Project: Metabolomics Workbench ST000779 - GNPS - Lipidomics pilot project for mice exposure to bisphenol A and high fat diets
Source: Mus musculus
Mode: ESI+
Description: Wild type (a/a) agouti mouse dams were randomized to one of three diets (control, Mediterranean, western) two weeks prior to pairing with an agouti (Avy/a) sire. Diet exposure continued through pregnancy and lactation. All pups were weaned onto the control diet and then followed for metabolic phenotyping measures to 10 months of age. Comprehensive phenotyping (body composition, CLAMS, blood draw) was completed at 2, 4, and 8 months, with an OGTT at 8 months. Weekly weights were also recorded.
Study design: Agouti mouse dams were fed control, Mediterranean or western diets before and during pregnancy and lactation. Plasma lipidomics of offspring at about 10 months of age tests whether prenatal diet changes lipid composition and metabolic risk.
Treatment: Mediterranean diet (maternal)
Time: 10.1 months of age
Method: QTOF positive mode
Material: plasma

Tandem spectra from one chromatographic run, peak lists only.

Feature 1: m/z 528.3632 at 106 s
Intense: 528.3667	525.3665. Moderate: 469.2908. Faint: 520.3398	510.3557	507.3533	186.0783	185.0767	184.0743.

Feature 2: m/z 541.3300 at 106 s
Intense: 525.3666	522.3563	504.3466	184.0742	104.1081. Moderate: 528.3643	528.3235	523.3602	504.2813	501.2315	475.2132	457.2051	445.2063	339.2906	321.2118	240.0990. Faint: 539.6721	528.8235	511.7920	469.2928	445.2733	357.3022	339.2225	316.9485	236.9845	185.0769	162.9473	86.0979.

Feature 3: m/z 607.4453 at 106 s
Intense: 607.4455	522.3572. Moderate: 504.3463	184.0740. Faint: 541.3315	86.0977.

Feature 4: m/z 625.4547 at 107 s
Intense: 625.4561	620.3247. Moderate: 104.1083. Faint: 620.4056	607.4420	560.3024	541.3271	522.3677	504.2794	501.2299	475.2144	445.2015	321.2111.

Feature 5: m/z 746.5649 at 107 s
Intense: 746.5654	522.3572. Moderate: 547.3340. Faint: 716.3892	504.3479	184.0747	177.1124.

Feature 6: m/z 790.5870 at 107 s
Intense: 790.5912	746.5651. Moderate: 591.3586	547.3345	522.3572. Faint: 177.1116.

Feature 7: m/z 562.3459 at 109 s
Intense: 562.3404	548.3722	184.0737. Moderate: 503.2756. Faint: 530.3630	503.2365.

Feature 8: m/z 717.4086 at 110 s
Intense: 702.5388	523.3604. Moderate: 522.3552	503.3076. Faint: 505.3481	184.0732.

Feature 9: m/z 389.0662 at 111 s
Intense: 195.0366. Moderate: 371.0551	116.9686. Faint: 389.0663	337.2072	319.1957.

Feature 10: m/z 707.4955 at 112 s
Intense: 707.4921	658.5113	445.0227	427.0126. Moderate: 459.2815. Faint: 641.4819	513.2234	342.9180	324.9080.

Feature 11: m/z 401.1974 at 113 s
Intense: 401.1981	371.0535	319.1953	217.0155	195.0354. Moderate: 383.3182	337.2066	329.0069	310.9956	298.2748	268.9500. Faint: 371.2363	359.1903	353.0405	309.2873	184.8535.

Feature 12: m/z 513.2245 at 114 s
Intense: 513.2228	482.3617. Faint: 480.3440	319.1958	250.9930	232.9827	184.0726.

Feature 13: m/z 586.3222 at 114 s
Intense: 513.3652	513.2225	482.3607. Moderate: 586.3310	319.1950	269.0051. Faint: 512.3685	495.3521	480.3078	337.2068	250.9919	232.9829	185.0754	184.0732	148.8888.

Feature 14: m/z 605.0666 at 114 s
Intense: 513.3672	513.2236	482.3646	411.0470	217.0186. Moderate: 586.3307	319.1968	269.0051. Faint: 587.0550	586.3018	586.2739	528.2067	527.2684	495.3610	480.3190	337.2046	287.0178	250.9945	216.9964	184.0724.

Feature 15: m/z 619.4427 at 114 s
Intense: 619.4399	614.4845	415.2540. Faint: 597.4543	177.1117.

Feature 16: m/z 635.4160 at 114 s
Intense: 635.4109	619.4371	614.4818. Moderate: 415.2538. Faint: 619.1812.

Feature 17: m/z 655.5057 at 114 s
Intense: 655.5095	635.4124	619.4393	614.4815. Moderate: 415.2545. Faint: 635.1913	619.1780.

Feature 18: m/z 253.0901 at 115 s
Intense: 195.0360	116.9682	59.0637. Faint: 253.0889.

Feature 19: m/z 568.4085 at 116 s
Intense: 510.3563. Moderate: 532.3397	473.2654	184.0734. Faint: 568.4092	492.3461	327.2901.

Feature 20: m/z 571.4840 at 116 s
Intense: 372.2325	371.2292. Moderate: 554.4352	512.2838	511.2801	177.1120	133.0862. Faint: 569.6621	553.4304	532.3435	513.3659	512.3641	510.3568	328.2046	327.2012	283.1760	221.1390	178.1165	89.0608.

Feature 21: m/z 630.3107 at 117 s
Intense: 630.3073	611.4846	611.2999	571.4610	527.2031. Moderate: 571.3573	532.3438	372.2335	371.2266	262.0815. Faint: 611.4418	611.1988	570.4530	548.3124	531.2824	525.5349	514.2598	512.2701	473.2663	203.0082.

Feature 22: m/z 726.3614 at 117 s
Intense: 630.3051	532.3378. Moderate: 726.3646	611.4836	611.2990	571.4641	527.2070	473.2644. Faint: 630.3778.

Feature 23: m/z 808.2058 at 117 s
Intense: 808.2137	614.1823	532.3389. Moderate: 726.3654	630.3099	473.2634. Faint: 726.5717	726.4330	611.4865	611.2946	571.4588	527.2061.

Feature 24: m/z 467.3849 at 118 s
Intense: 409.3327	195.0354. Moderate: 467.3830	391.3142	177.0927	165.0888	59.0627. Faint: 373.3062	335.2485	321.2368	307.2259	293.2173	279.1992	265.1801	251.1597	247.1688	233.1561	219.1373	209.1152	205.1239	195.1207	195.0972	191.1167	191.1071	179.1091	177.1304	163.0737	151.0754.

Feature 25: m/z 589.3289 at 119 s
Intense: 575.4127	548.3713. Moderate: 589.3292	548.3132. Faint: 530.3698	516.3620	489.2362	395.0750	184.0732	59.0643.

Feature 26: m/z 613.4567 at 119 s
Intense: 613.4571. Moderate: 575.4141	548.3733. Faint: 611.5258	589.3297	548.3082	530.3594	489.2312	395.0739	184.0732	104.1071.

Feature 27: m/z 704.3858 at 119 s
Intense: 510.3557. Moderate: 704.3844	646.4070	184.0727. Faint: 613.4547	492.3445.

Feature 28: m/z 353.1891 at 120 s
Intense: 353.1877. Moderate: 159.0193	147.1177	83.0492. Faint: 336.3046	311.0136	297.1195	293.0210	293.0008	269.0031	251.0120	250.9935	241.1929	232.9852	215.0837	211.0481	210.0800	148.8891	147.0805	146.8728	57.0728	55.0583.

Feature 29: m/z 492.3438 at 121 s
Intense: 492.3452. Moderate: 415.3193	353.1897. Faint: 490.7946	475.2979	433.2726	419.2379	415.2099	408.9831	390.9703	369.3162	363.1689	351.3044	307.1082	271.2050	269.0058	253.1943	251.2002	184.0740	181.0263	163.0145	86.0975.

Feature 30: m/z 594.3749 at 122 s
Intense: 594.3793	567.2396	526.4322	184.0728. Moderate: 567.4607	509.4004	509.1918	327.2034. Faint: 567.3311	536.3681	509.3768	453.1273	373.0640	372.0597	195.0350.
